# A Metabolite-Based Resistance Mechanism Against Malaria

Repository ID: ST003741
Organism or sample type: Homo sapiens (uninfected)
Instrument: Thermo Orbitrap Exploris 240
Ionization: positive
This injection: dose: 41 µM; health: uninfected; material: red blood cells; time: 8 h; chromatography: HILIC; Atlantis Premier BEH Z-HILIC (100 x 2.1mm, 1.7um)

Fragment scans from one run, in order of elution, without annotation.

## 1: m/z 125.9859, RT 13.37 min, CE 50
84.960 : 26
108.045 : 100

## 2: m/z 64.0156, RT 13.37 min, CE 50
61.062 : 92
61.390 : 100

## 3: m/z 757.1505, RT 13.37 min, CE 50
496.616 : 89
552.261 : 100

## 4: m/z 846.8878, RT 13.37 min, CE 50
96.716 : 10
110.071 : 100
120.081 : 22
129.102 : 27
177.513 : 11
185.410 : 11
210.291 : 9
455.598 : 11
510.643 : 10

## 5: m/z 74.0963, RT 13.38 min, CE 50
46.065 : 11
74.096 : 100

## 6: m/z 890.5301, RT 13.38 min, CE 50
631.332 : 55
654.359 : 55
725.423 : 59
747.389 : 56
767.443 : 100
768.439 : 66
888.431 : 57

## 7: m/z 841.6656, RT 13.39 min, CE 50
841.119 : 100
841.511 : 79
841.741 : 70
2909.854 : 61
2918.515 : 58

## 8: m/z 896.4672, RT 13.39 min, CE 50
443.801 : 100

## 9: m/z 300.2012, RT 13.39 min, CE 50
82.858 : 77
84.962 : 83
88.487 : 70
104.512 : 81
131.995 : 75
228.424 : 100

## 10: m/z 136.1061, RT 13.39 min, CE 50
89.097 : 100
136.106 : 36

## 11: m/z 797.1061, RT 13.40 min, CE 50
792.382 : 100

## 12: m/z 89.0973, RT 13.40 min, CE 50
59.059 : 13
59.068 : 2
72.081 : 3
89.097 : 100
